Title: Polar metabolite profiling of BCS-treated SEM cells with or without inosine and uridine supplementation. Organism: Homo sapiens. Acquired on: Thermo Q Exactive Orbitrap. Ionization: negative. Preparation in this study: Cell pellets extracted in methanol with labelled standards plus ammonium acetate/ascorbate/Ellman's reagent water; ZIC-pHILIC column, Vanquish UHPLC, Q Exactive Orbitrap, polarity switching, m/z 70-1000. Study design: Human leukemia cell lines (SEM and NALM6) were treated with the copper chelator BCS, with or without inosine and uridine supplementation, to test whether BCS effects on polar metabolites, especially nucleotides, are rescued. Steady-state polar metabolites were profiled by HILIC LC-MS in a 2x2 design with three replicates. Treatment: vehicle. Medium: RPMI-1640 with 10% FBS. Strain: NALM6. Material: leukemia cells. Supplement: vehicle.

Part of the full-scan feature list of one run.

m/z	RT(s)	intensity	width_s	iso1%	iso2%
157.012	250	1.5e6	7	-	-
147.016	252	1.5e6	14	-	-
229.999	253	1.7e6	15	-	-
194.012	253	1.3e6	10	-	-
205.992	258	1.7e6	7	-	-
198.015	259	1.6e6	21	-	-
108.004	262	1.7e6	68	-	-
78.906	264	1.5e6	54	-	-
109.985	265	1.5e6	15	-	-
197.738	268	1.5e6	30	-	-
307.130	271	1.8e6	13	-	-
148.995	274	1.5e6	20	-	-
108.004	278	1.7e6	11	-	-
218.991	279	1.7e6	12	-	-
217.983	280	1.5e6	15	-	-
260.969	281	1.7e6	9	-	-
139.031	281	1.6e6	20	-	-
178.988	281	1.6e6	13	-	-
189.980	283	1.4e6	7	-	-
80.965	286	9.7e5	14	-	-
198.015	287	1.3e6	13	-	-
625.951	287	1.0e6	39	-	-
339.200	289	8.3e5	12	-	-
242.177	289	6.6e5	32	-	-
147.016	289	4.4e5	5	-	-
94.981	290	1.4e6	29	-	-
424.992	290	7.1e5	14	-	-
294.993	291	1.1e6	35	-	-
822.912	291	9.2e5	17	-	-
269.039	291	7.5e5	9	-	-
307.969	291	4.7e5	6	-	-
88.218	291	4.2e5	5	-	-
428.933	293	1.4e6	17	-	-
257.866	293	1.0e6	9	-	-
707.143	293	6.4e5	13	-	-
139.031	293	5.7e5	20	-	-
106.997	294	1.4e6	5	-	-
277.943	294	5.0e5	13	-	-
427.940	295	1.7e6	47	-	-
259.970	295	1.5e6	24	-	-
277.990	295	9.8e5	10	-	-
380.985	295	8.6e5	30	-	-
122.026	295	5.3e5	13	-	-
108.004	296	9.4e5	9	-	-
426.953	297	1.4e6	17	-	-
245.972	297	1.1e6	22	-	-
333.013	297	1.0e6	10	-	-
593.982	300	1.2e6	45	-	-
141.986	300	5.7e5	10	-	-
152.986	301	1.4e6	12	-	-
173.008	301	8.0e5	8	-	-
214.996	301	7.0e5	9	-	-
170.993	301	6.3e5	14	-	-
126.970	302	7.3e5	30	-	-
154.059	302	7.1e5	27	-	-
395.045	304	7.5e5	9	-	-
339.200	304	6.4e5	47	-	-
106.997	305	1.7e6	28	-	-
153.990	305	9.7e5	27	-	-
106.995	305	4.9e5	35	-	-
307.004	306	1.3e6	7	-	-
378.970	306	7.6e5	13	-	-
260.969	306	6.7e5	14	-	-
200.998	306	4.6e5	9	-	-
98.994	306	4.5e5	27	-	-
122.989	306	3.5e5	12	-	-
395.015	308	1.4e6	24	-	-
379.978	308	8.5e5	39	-	-
140.992	308	6.5e5	12	-	-
203.083	308	6.3e5	18	-	-
228.951	308	5.8e5	21	-	-
88.108	308	5.4e5	45	-	-
258.004	309	1.2e6	22	-	-
152.986	310	1.3e6	13	-	-
89.026	310	6.5e5	13	-	-
184.023	310	5.6e5	23	-	-
395.022	311	7.2e5	6	-	-
258.011	311	6.4e5	12	-	-
257.873	312	1.4e6	12	-	-
394.923	313	1.4e6	55	-	-
394.749	313	8.7e5	12	-	-
277.990	313	8.7e5	22	-	-
372.958	313	7.3e5	27	-	-
257.868	313	6.3e5	12	-	-
154.995	313	5.8e5	15	-	-
206.991	313	5.6e5	29	-	-
197.738	313	3.7e5	17	-	-
258.093	315	1.6e6	8	-	-
88.107	315	9.5e5	47	-	-
241.974	315	5.5e5	12	-	-
88.218	315	4.0e5	35	-	-
277.944	315	3.5e5	8	-	-
138.944	315	3.0e5	8	-	-
307.000	316	7.7e5	22	-	-
214.996	316	5.8e5	10	-	-
269.039	316	5.5e5	21	-	-
822.913	316	4.9e5	9	-	-
159.031	317	9.8e5	21	-	-
117.021	317	4.1e5	7	-	-
417.951	317	3.0e5	8	-	-
395.053	318	8.6e5	17	-	-
596.979	318	4.2e5	15	-	-
258.089	320	9.3e5	8	-	-
641.945	320	5.9e5	9	-	-
595.981	321	1.1e6	45	-	-
395.941	323	8.8e5	54	-	-
275.058	323	8.2e5	17	-	-
141.021	324	1.5e6	13	-	-
707.143	324	1.0e6	23	-	-
395.022	324	8.9e5	16	-	-
174.003	324	6.2e5	10	-	-
169.997	325	5.3e5	22	-	-
140.992	326	5.1e5	10	-	-
257.871	327	8.9e5	12	-	-
708.146	327	3.8e5	10	-	-
377.053	328	1.6e6	19	-	-
152.986	328	1.4e6	55	-	-
394.915	328	1.0e6	51	-	-
378.970	328	5.3e5	31	-	-
91.029	328	4.7e5	14	-	-
201.022	328	3.8e5	27	-	-
394.763	330	1.4e6	12	-	-
394.878	330	5.2e5	6	-	-
151.994	330	3.7e5	23	-	-
76.748	330	3.0e5	10	-	-
395.181	331	1.4e6	13	-	-
395.062	331	6.3e5	8	-	-
141.021	332	1.3e6	5	-	-
115.005	332	5.6e5	22	-	-
139.024	332	4.7e5	23	-	-
376.058	332	3.1e5	14	-	-
83.014	333	1.7e6	25	-	-
281.051	333	7.7e5	14	-	-
735.175	333	6.6e5	24	-	-
200.014	333	3.9e5	10	-	-
399.960	333	3.6e5	18	-	-
126.969	333	2.9e5	14	-	-
395.166	334	1.2e6	15	-	-
263.041	334	1.1e6	20	-	-
587.995	334	1.1e6	65	-	-
365.036	334	5.2e5	20	-	-
306.051	334	2.7e5	6	-	-
394.884	335	5.6e5	6	-	-
612.990	335	3.5e5	15	-	-
71.014	336	1.2e6	12	-	-
425.003	336	5.8e5	10	-	-
144.003	338	8.2e5	16	-	-
178.993	338	4.6e5	24	-	-
169.989	338	4.5e5	17	-	-
108.004	338	3.9e5	20	-	-
82.996	338	3.6e5	10	-	-
758.969	339	1.5e6	55	-	-
394.762	339	1.4e6	6	-	-
187.043	339	8.1e5	27	-	-
165.042	339	7.5e5	14	-	-
235.978	339	2.9e5	7	-	-
383.047	340	8.0e5	25	-	-
290.041	340	6.5e5	30	-	-
219.015	340	5.4e5	17	-	-
245.015	340	3.1e5	10	-	-
197.738	340	2.6e5	22	-	-
306.967	341	1.1e6	17	-	-
395.045	341	5.4e5	7	-	-
605.003	341	4.8e5	21	-	-
100.012	341	4.3e5	25	-	-
394.871	341	2.7e5	8	-	-
226.997	342	1.1e6	22	-	-
814.921	342	9.3e5	59	-	-
172.027	342	8.7e5	14	-	-
395.989	342	7.8e5	22	-	-
157.125	342	3.5e5	21	-	-
288.041	343	1.4e6	28	-	-
408.047	343	1.1e6	22	-	-
373.022	343	9.6e5	24	-	-
192.024	343	6.6e5	35	-	-
759.973	343	6.1e5	52	-	-
130.016	343	5.0e5	22	-	-
189.005	343	3.9e5	17	-	-
292.965	343	3.7e5	31	-	-
144.031	343	3.4e5	14	-	-
228.994	343	3.4e5	22	-	-
126.987	343	2.5e5	10	-	-
208.987	345	5.6e5	23	-	-
257.870	345	5.4e5	14	-	-
113.993	345	3.9e5	15	-	-
197.979	345	2.8e5	12	-	-
154.016	346	1.5e6	46	-	-
234.034	346	9.6e5	37	-	-
410.046	346	6.9e5	23	-	-
395.182	347	1.2e6	5	-	-
306.961	347	5.8e5	12	-	-
212.985	347	2.8e5	16	-	-
122.989	347	2.6e5	6	-	-
259.970	347	2.5e5	18	-	-
106.997	348	5.4e5	9	-	-
209.031	348	5.1e5	15	-	-
191.040	348	3.8e5	16	-	-
73.029	348	3.2e5	23	-	-
112.005	348	3.2e5	28	-	-
256.973	348	3.0e5	20	-	-
122.087	349	1.1e6	21	-	-
108.004	349	4.9e5	13	-	-
685.012	349	3.2e5	8	-	-
87.884	350	1.3e6	15	-	-
307.048	350	1.2e6	22	-	-
116.073	350	1.1e6	21	-	-
407.028	350	8.2e5	10	-	-
425.003	350	7.9e5	10	-	-
815.922	350	3.6e5	35	-	-
229.016	350	2.8e5	7	-	-
154.964	353	9.5e5	20	-	-
760.969	353	3.8e5	30	-	-
139.987	353	2.8e5	5	-	-
260.968	353	2.7e5	9	-	-
91.029	353	2.4e5	20	-	-
155.019	353	2.2e5	10	-	-
215.978	353	1.8e5	10	-	-
395.015	354	9.9e5	13	-	-
394.907	354	6.9e5	10	-	-
115.061	354	6.8e5	15	-	-
169.989	354	3.1e5	14	-	-
277.990	355	5.9e5	24	-	-
394.900	355	3.8e5	17	-	-
120.071	356	7.5e5	15	-	-
307.004	356	4.8e5	20	-	-
322.980	357	4.0e5	33	-	-
394.892	357	3.2e5	16	-	-
394.915	358	7.8e5	10	-	-
828.897	358	3.7e5	48	-	-
94.996	358	3.0e5	13	-	-
396.174	358	2.3e5	13	-	-
98.025	358	2.1e5	10	-	-
395.179	361	7.6e5	16	-	-
822.912	361	3.7e5	8	-	-
141.018	362	4.8e5	23	-	-
834.905	363	6.8e5	24	-	-
111.996	363	2.4e5	20	-	-
151.995	363	1.5e5	14	-	-
106.997	364	5.1e5	18	-	-
201.026	364	4.8e5	25	-	-
261.042	364	4.8e5	15	-	-
197.978	364	1.7e5	6	-	-
101.061	364	1.5e5	15	-	-
320.063	365	3.3e5	22	-	-
641.945	365	3.1e5	9	-	-
365.036	366	4.6e5	8	-	-
490.953	366	3.3e5	5	-	-
381.048	366	2.8e5	10	-	-
302.052	366	2.5e5	23	-	-
173.027	368	1.1e6	6	-	-
172.027	368	1.0e6	18	-	-
159.012	368	1.0e6	8	-	-
247.027	368	8.2e5	6	-	-
287.041	368	7.9e5	17	-	-
254.016	368	7.4e5	17	-	-
291.036	368	6.2e5	16	-	-
333.047	368	6.0e5	18	-	-
123.010	368	4.2e5	40	-	-
158.015	368	3.8e5	7	-	-
355.052	368	3.4e5	16	-	-
151.027	368	3.1e5	5	-	-
293.032	368	3.1e5	9	-	-
288.975	368	3.0e5	29	-	-
276.025	368	2.7e5	18	-	-
389.053	368	2.6e5	37	-	-
90.327	368	1.8e5	14	-	-
274.025	369	7.1e5	15	-	-
154.964	369	6.0e5	18	-	-
447.059	369	5.6e5	16	-	-
422.997	369	2.7e5	15	-	-
493.064	369	2.6e5	6	-	-
87.045	369	1.9e5	22	-	-
183.014	369	1.7e5	6	-	-
99.242	369	1.4e5	8	-	-
187.099	370	8.1e5	16	-	-
142.016	370	6.9e5	17	-	-
520.963	370	5.8e5	9	-	-
124.995	370	4.2e5	13	-	-
236.005	370	3.7e5	15	-	-
315.036	370	3.4e5	17	-	-
116.037	370	3.2e5	22	-	-
201.982	370	3.2e5	21	-	-
136.042	370	3.0e5	13	-	-
152.997	370	2.9e5	15	-	-
699.012	370	2.8e5	9	-	-
407.064	370	2.6e5	7	-	-
121.001	370	2.0e5	24	-	-
395.172	371	1.4e6	14	16	-
382.966	371	5.2e5	31	-	-
335.062	371	3.0e5	22	-	-
258.093	371	2.8e5	28	-	-
372.026	371	2.3e5	9	-	-
203.021	371	1.8e5	13	-	-
212.985	371	1.8e5	15	-	-
373.022	372	7.4e5	20	-	-
207.052	372	6.3e5	24	-	-
425.003	372	5.0e5	14	-	-
319.048	372	4.6e5	42	-	-
276.044	372	3.9e5	14	-	-
203.057	372	3.3e5	15	-	-
275.972	372	2.4e5	25	-	-
310.977	372	2.2e5	10	-	-
568.980	372	1.7e5	10	-	-
593.982	373	5.6e5	13	-	-
465.069	373	5.0e5	13	-	-
665.022	373	3.2e5	16	-	-
170.011	373	3.1e5	17	-	-
399.960	373	2.6e5	8	-	-
101.005	373	2.1e5	13	-	-
835.909	373	2.0e5	12	-	-
72.993	373	1.5e5	18	-	-
265.056	375	1.0e6	18	15	-
395.045	375	4.8e5	18	-	-
126.021	375	3.2e5	31	-	-
431.063	375	3.0e5	14	-	-
596.976	375	2.5e5	14	-	-
202.041	375	1.9e5	13	-	-
406.992	376	1.2e6	14	-	-
394.758	376	9.4e5	12	-	-
203.038	376	9.2e5	14	-	-
294.993	376	5.7e5	36	-	-
518.963	376	4.7e5	15	-	-
589.994	376	2.7e5	16	-	-
101.061	376	2.2e5	27	-	-
139.024	376	1.9e5	29	-	-
76.748	376	1.4e5	14	-	-
157.015	376	1.4e5	9	-	-
306.035	377	1.2e6	16	-	-
139.991	377	1.1e6	14	-	-
188.026	377	5.0e5	9	-	-
503.048	377	4.8e5	30	-	-
274.000	377	4.3e5	20	-	-
131.017	377	2.2e5	15	-	-
123.996	377	1.9e5	14	-	-
119.036	378	1.2e6	18	-	-
257.872	378	2.9e5	31	-	-
522.078	378	2.9e5	24	-	-
154.997	378	2.7e5	16	-	-
149.047	378	2.4e5	13	-	-
199.026	378	2.4e5	12	-	-
212.018	378	2.3e5	13	-	-
107.024	378	1.7e5	10	-	-
395.178	379	8.9e5	7	-	-
593.118	379	4.7e5	22	-	-
110.026	379	4.2e5	49	-	-
422.062	379	4.0e5	25	-	-
305.970	379	2.7e5	13	-	-
169.989	379	2.4e5	23	-	-
173.006	379	2.3e5	6	-	-
74.025	379	2.2e5	21	-	-
258.003	379	1.9e5	6	-	-
423.058	380	1.7e6	31	-	-
87.009	380	1.1e6	16	-	-
169.015	380	4.9e5	15	-	-
124.995	380	4.3e5	12	-	-
73.029	380	3.0e5	21	-	-
151.062	380	2.6e5	23	-	-
85.004	380	2.2e5	32	-	-
189.091	380	2.2e5	15	-	-
162.003	380	2.1e5	20	-	-
127.041	380	1.5e5	8	-	-
352.981	380	1.4e5	12	-	-
115.005	381	1.5e6	18	-	-
231.051	381	1.0e6	18	-	-
218.036	381	9.0e5	10	-	-
460.078	381	9.0e5	22	-	-
287.058	381	3.8e5	24	-	-
437.074	381	3.3e5	22	-	-
453.088	381	3.0e5	18	-	-
407.063	381	2.8e5	27	-	-
235.046	381	2.7e5	14	-	-
215.995	381	2.4e5	12	-	-
263.041	381	1.9e5	13	-	-
523.074	383	1.1e6	30	22	-
320.043	383	9.9e5	17	-	-
375.074	383	6.8e5	20	-	-
277.996	383	4.1e5	17	-	-
306.967	383	3.6e5	15	-	-
112.014	383	2.6e5	35	-	-
219.015	383	1.7e5	25	-	-
303.036	384	1.7e6	38	-	-
243.051	384	1.0e6	28	-	-
153.021	384	6.8e5	18	-	-
323.043	384	5.4e5	23	-	-
395.166	384	4.3e5	10	-	-
347.026	384	3.6e5	17	-	-
137.026	384	2.3e5	18	-	-
140.037	384	2.3e5	37	-	-
148.995	384	1.6e5	34	-	-
118.016	384	1.6e5	10	-	-
258.088	384	1.5e5	8	-	-
96.009	384	1.5e5	30	-	-
324.066	385	6.5e5	28	-	-
326.188	385	2.6e5	25	-	-
164.990	385	2.5e5	29	-	-
608.976	385	2.4e5	17	-	-
398.058	385	2.4e5	18	-	-
143.109	385	2.4e5	15	-	-
186.088	385	1.4e5	9	-	-
367.006	385	1.2e5	15	-	-
